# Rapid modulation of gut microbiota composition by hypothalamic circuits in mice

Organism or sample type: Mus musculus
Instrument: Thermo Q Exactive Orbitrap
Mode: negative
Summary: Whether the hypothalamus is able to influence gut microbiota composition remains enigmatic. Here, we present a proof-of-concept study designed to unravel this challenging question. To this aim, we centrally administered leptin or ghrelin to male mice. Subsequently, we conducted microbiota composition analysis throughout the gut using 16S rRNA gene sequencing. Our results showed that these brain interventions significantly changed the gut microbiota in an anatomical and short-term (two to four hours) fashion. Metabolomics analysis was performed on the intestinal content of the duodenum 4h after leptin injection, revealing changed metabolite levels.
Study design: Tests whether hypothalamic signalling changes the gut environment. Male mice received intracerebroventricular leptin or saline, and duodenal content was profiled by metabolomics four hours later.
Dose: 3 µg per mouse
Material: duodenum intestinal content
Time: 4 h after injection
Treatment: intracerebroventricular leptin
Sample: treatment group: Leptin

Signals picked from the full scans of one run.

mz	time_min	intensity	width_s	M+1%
132.9555	15.44	4.0e4	48	-
177.9671	15.44	3.5e4	26	-
160.0449	15.44	3.4e4	61	-
168.9822	15.44	3.0e4	13	-
180.0164	15.44	3.0e4	26	-
130.0885	15.50	4.3e5	22	-
130.9848	15.50	1.5e5	55	-
157.9772	15.50	1.4e5	71	-
88.0412	15.50	1.3e5	26	-
130.9585	15.50	9.4e4	35	-
117.0571	15.50	6.1e4	106	-
114.0208	15.50	4.4e4	22	-
62.9853	15.50	4.0e4	68	-
147.9641	15.50	3.2e4	29	-
237.9506	15.50	2.9e4	19	-
258.1820	15.55	5.0e5	16	14
235.9538	15.55	2.5e5	55	-
159.9803	15.55	2.3e5	58	16
224.0416	15.55	9.9e4	61	-
208.9616	15.55	7.1e4	42	-
359.2301	15.55	5.9e4	51	-
210.9322	15.55	5.6e4	45	-
236.0052	15.55	5.5e4	58	-
88.0045	15.55	5.4e4	157	-
188.9338	15.55	4.6e4	100	-
172.9950	15.55	3.9e4	35	-
150.9480	15.55	3.9e4	48	-
354.8910	15.55	3.4e4	22	-
75.0090	15.60	5.2e5	232	-
90.9807	15.60	4.2e5	13	-
226.9665	15.60	2.4e5	51	12
175.9697	15.60	1.6e5	51	-
272.9586	15.60	5.2e4	42	-
173.0575	15.60	4.6e4	51	-
152.9971	15.60	4.0e4	55	-
226.0653	15.60	3.7e4	71	-
270.9922	15.60	3.3e4	38	-
185.0574	15.60	2.9e4	74	-
167.0472	15.60	2.7e4	58	-
135.0519	15.60	2.4e4	22	-
